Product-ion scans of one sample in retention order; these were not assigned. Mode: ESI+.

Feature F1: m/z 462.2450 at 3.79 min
strong (>30%): 462.2431
medium (5-30%): 89.0587 215.1246 233.1092 251.0903 352.1615 401.1524 416.1536 442.2423 459.2633 459.2975 459.7394 460.2578
weak (<5%): 121.0743 126.0640 171.0374 177.1092 233.1572 250.8155 277.1495 279.1251 341.1608 353.1767 354.2008 373.2036 374.1960 431.1484 459.1891

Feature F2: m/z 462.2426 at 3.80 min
strong (>30%): 462.2431
medium (5-30%): 215.1307 442.2489 459.2484 459.7401 460.2278
weak (<5%): 89.0580 107.0699 133.0848 145.0162 189.1091 207.1074 230.1036 245.0661 251.0794 259.1529 268.9832 303.1823 340.6592 374.6918 409.2562 420.2446 442.7554 442.7993 449.2324 453.7695 460.5654 460.7405

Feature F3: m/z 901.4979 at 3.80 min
strong (>30%): 901.4984
weak (<5%): 102.0650 248.0791 267.0894 273.0756 343.6737 428.2565 509.1808 522.0209 539.3352 542.5842 561.5597 566.1160 578.9303 581.7349 585.2415 667.4202 668.5352 735.9932 747.7991 759.0313 895.1045 897.4771 897.5574 898.4905 898.5591 899.3476 899.4785

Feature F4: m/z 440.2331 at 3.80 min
strong (>30%): 440.2288
medium (5-30%): 87.0477 89.0570 121.0740 133.0842 177.1120 187.1158 189.1166 196.1756 215.1298 263.1104 274.1971 299.1425 303.1841 319.6763 321.6584 330.6613 347.2054 354.1915 356.9489 360.2072 389.8520 397.2450 398.6812 407.3364 437.2811 437.7207 438.2883

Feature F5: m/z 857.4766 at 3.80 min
strong (>30%): 857.4723
weak (<5%): 145.0875 167.0710 216.0726 233.1171 279.1200 340.0557 347.1186 398.1425 421.0905 425.2781 449.5016 461.2196 492.6542 501.2551 563.5381 583.0234 614.6561 619.2693 643.2122 654.9387 692.5496 756.5665 780.1002 813.7470 819.4730 853.5025 854.4756

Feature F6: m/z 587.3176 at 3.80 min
strong (>30%): 587.3104
medium (5-30%): 87.0777 89.0600 115.0767 133.0877 139.0833 157.0405 201.1175 201.1602 226.1321 249.1540 290.9308 372.0992 374.6828 381.1963 383.9604 396.0693 471.1718 517.0183 547.2766 558.0209 558.3093 575.3028 577.8484 583.8394 584.3071 584.8073 585.7877

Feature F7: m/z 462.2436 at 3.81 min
strong (>30%): 462.2434
medium (5-30%): 215.1273 442.7502 459.2397 459.7360 460.2383
weak (<5%): 89.0588 125.0973 133.0833 187.1096 189.1192 221.1408 246.1465 259.1445 299.1449 313.1863 321.1282 334.0966 345.2523 347.2064 404.1612 405.7238 424.1636 431.2050 442.2429 453.2718 454.2695 460.7401

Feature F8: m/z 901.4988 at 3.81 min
strong (>30%): 901.4958
weak (<5%): 87.0421 176.0690 255.1013 343.0078 371.1758 374.2014 398.2660 436.8763 437.4236 440.4719 443.4340 488.2409 499.0883 518.3138 533.0875 552.1882 573.1464 612.1839 639.3594 654.6458 694.7481 722.8667 771.5514 772.0452 897.5413 898.5587 899.8187

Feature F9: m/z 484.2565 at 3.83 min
strong (>30%): 484.2570
medium (5-30%): 215.1279 464.2611 481.2482 481.7540
weak (<5%): 89.0583 133.0813 135.0813 136.0836 175.0889 189.1125 197.0158 221.1423 237.1109 241.1551 251.0788 251.1492 258.1614 286.1621 333.1503 335.6850 343.2094 376.2059 396.1969 398.2048 464.7635 482.2475 482.7487

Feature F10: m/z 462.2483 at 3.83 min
strong (>30%): 462.2445
medium (5-30%): 87.0458 89.0577 133.0851 177.1098 189.1104 215.1288 216.1292 259.1560 347.2047 374.1765 442.2483 453.2720 459.2404
weak (<5%): 97.0280 125.0939 126.0965 161.0698 175.0974 251.0475 260.1429 288.1592 303.1770 341.1189 384.6804 387.1635 387.2198 460.7393

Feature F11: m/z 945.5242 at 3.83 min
strong (>30%): 945.5240
weak (<5%): 133.0774 201.0028 219.0643 243.0546 265.0934 355.9874 397.2249 428.1714 441.1744 480.1774 517.2804 545.1376 559.0535 587.1081 604.7094 610.1726 670.8411 683.6724 737.5819 757.4039 821.4133 848.7341 941.5712 942.4732 942.5662 943.5355 944.0085

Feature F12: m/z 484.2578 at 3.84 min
strong (>30%): 484.2572
medium (5-30%): 133.0844 215.1286 481.2511 481.7446
weak (<5%): 89.0620 121.0722 139.0528 167.1243 172.0958 177.1162 189.1144 197.1181 216.1322 233.1367 259.1570 266.1546 347.2101 376.2130 396.7053 406.2079 447.2621 449.2729 464.2619 464.7606 475.2845 482.2750 482.4661

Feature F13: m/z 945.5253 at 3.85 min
strong (>30%): 945.5242
weak (<5%): 89.0624 159.1266 185.0394 215.1246 231.1182 233.1063 263.1232 298.1485 305.0830 353.4369 379.0881 495.5613 522.1931 526.9191 579.6030 587.0479 613.7826 639.4908 730.8814 737.0065 749.0709 757.4249 793.7420 839.6498 941.5612 942.4708 943.5596

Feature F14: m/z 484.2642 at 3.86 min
strong (>30%): 484.2589
medium (5-30%): 89.0583 101.0603 121.0737 133.0846 215.1284 303.1645 347.2060 391.2300 464.2599 475.2776 481.2560 481.7488 482.2535
weak (<5%): 83.0832 102.0664 190.1227 239.1045 277.0987 295.0330 335.2198 343.1621 351.1748 382.1391 396.6822 444.9884 464.7498 482.2951

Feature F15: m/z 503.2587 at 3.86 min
strong (>30%): 215.1275 486.2760
medium (5-30%): 89.0560 99.0424 115.9604 133.0836 215.0259 218.0961 233.0689 259.0883 277.0852 281.1592 291.1081 305.9449 307.1155 330.1605 343.1557 347.1999 407.1888 420.7146 451.3183 484.3241 487.2787 495.2804 500.1891 500.2449 500.2819 500.7505

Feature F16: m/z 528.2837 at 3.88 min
strong (>30%): 528.2840
medium (5-30%): 215.1267 508.2865 525.2762 525.7781
weak (<5%): 89.0653 121.0782 133.0854 171.1040 177.1066 198.1131 257.1375 279.1524 283.1505 376.7075 420.7685 429.2179 442.2445 443.2499 485.7962 507.7967 508.7791 509.2976 520.2868 520.7599 526.2357 526.2717 526.7668

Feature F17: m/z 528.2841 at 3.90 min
strong (>30%): 528.2826
medium (5-30%): 133.0842 215.1279 508.2806 525.2764 525.7775
weak (<5%): 87.0420 89.0585 121.0735 125.0951 177.1111 178.1064 189.1097 209.1284 216.1438 230.1091 273.1504 307.1047 347.0923 420.2326 440.7300 486.7802 489.0281 508.7892 515.7651 517.2929 526.2768 526.7770

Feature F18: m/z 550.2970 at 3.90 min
strong (>30%): 550.2978
medium (5-30%): 89.0595 215.1260 530.2923 530.8080 547.3029 548.2939 548.3294
weak (<5%): 149.0610 174.9401 177.1148 209.0520 232.1210 239.0215 243.1587 252.0742 266.9576 296.9114 301.1050 304.1840 335.1319 339.7610 397.1219 398.2287 405.2729 454.2626 464.2603 547.7723

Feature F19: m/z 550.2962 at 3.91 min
strong (>30%): 550.2967
medium (5-30%): 215.1289 530.2966 547.2905 547.7855
weak (<5%): 87.0452 89.0574 125.0956 130.9297 133.0849 171.1050 175.0998 249.1188 259.0832 259.1529 407.6896 420.2396 442.2428 453.2765 487.3012 508.2967 530.8082 531.3030 539.7957 541.7969 548.1950 548.2983 548.7930

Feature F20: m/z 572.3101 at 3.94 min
strong (>30%): 572.3087
medium (5-30%): 89.0589 215.1289 552.3170 569.3005 569.7996 570.3306
weak (<5%): 83.0838 133.0869 172.0748 216.1280 229.1281 251.0798 259.1548 277.0961 295.1819 327.0605 370.0614 375.1882 391.2173 539.3046 552.8131 553.3243 561.3079 561.8204 563.3469 564.3478 570.2979

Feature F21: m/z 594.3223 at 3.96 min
strong (>30%): 594.3242
medium (5-30%): 215.1263 574.3341 591.3170 591.8395
weak (<5%): 133.0857 168.9010 177.1143 181.0487 199.1310 232.1287 251.1323 275.1282 308.1752 332.6798 359.1152 381.1477 396.1965 398.2187 413.0721 526.2899 546.2469 552.3260 563.3102 563.3388 574.8286 592.3058 592.3453

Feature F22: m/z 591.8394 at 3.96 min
strong (>30%): 189.1164 215.1296 464.7563 574.3342
medium (5-30%): 89.0574 177.0040 184.0762 214.1196 216.1314 229.1294 232.0663 259.1391 279.0670 369.0590 421.6690 437.2426 460.1327 475.2452 514.8300 537.2109 538.2885 539.8109 571.8264 574.3814 583.3289 584.8840 585.8992 589.7810

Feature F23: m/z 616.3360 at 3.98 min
strong (>30%): 616.3325
medium (5-30%): 210.9179 215.1288 229.9268 241.9432 242.9338 243.9409 244.9279 245.9380 247.9327 267.9401 269.9384 287.9452 290.9331 311.9497 329.9600 331.9544 351.9560 393.9696 415.9674 455.9903 477.9901 539.9977 558.0151 597.3417 613.3134 613.8095 613.8436

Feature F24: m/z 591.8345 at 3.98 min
strong (>30%): 89.0571 133.0887 177.1126 215.1280 583.3407
medium (5-30%): 83.0866 125.0940 216.1234 219.0734 220.0967 252.7702 259.1134 347.1468 347.2035 381.0365 416.2237 458.4629 498.2780 502.2663 506.2024 524.3193 552.8204 572.2888 574.3019 574.8150 579.3299 588.3456 589.2761

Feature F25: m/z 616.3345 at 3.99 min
strong (>30%): 616.3356
medium (5-30%): 215.1275 245.9374 247.9329 331.9515 393.9698 413.9825 477.9858 540.0020 558.0138 613.3226 613.8311 614.3505
weak (<5%): 89.0606 133.0851 177.1141 216.1274 243.9399 244.9218 267.9384 269.9362 274.9314 287.9467 289.9421 351.9621 395.9807 475.9897 596.3388

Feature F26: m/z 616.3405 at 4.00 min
strong (>30%): 215.1284 616.3398
medium (5-30%): 89.0574 210.9172 227.9243 243.9427 245.9377 246.9184 247.9335 248.9177 269.9409 274.9380 287.9460 288.9325 290.9229 331.9539 351.9621 352.9437 393.9704 411.9818 413.9822 455.9884 475.9922 540.0042 558.0169 564.3392 613.3245 613.8312

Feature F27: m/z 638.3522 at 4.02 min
strong (>30%): 638.3519
medium (5-30%): 133.0829 189.1093 215.1273 259.1602 265.1682 303.0970 387.2081 431.2176 495.2598 635.3448 635.8654 636.3173 636.3664 636.7383
weak (<5%): 125.0996 209.0547 216.1336 234.1328 241.1240 372.9952 388.1760 423.2520 435.1611 496.9207 601.2960 607.3400 629.8905

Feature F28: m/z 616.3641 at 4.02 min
strong (>30%): 212.9141 215.1268 243.9425 245.9378 247.9341 269.9395 285.9514 289.9440 393.9709 540.0079
medium (5-30%): 133.0864 204.9717 227.9339 246.9212 249.8958 267.9402 270.9298 274.9326 287.9460 290.9228 309.9512 311.9482 329.9736 331.9603 349.9619 413.9775 475.9922 558.0291

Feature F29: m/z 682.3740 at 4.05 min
strong (>30%): 682.3762
medium (5-30%): 113.0548 171.0413 177.1148 229.0645 241.1451 263.0676 283.0452 294.1973 298.0285 353.2173 355.1695 397.1277 401.2188 418.0368 421.2014 438.2615 442.2453 481.0522 513.4825 521.2107 585.1979 596.2857 616.3466 679.3730 679.8634 680.3583 680.3958

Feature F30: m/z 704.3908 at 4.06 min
strong (>30%): 89.0561 644.0091 701.4006 704.3863
medium (5-30%): 189.1298 215.0598 263.0802 358.0565 381.2654 383.8034 400.9250 471.1084 537.1567 547.3285 588.2500 596.8306 640.3488 644.9933 666.2788 673.6429 687.4343 694.7944 695.9058 698.8511 701.8884 702.2726 702.3331 702.8827
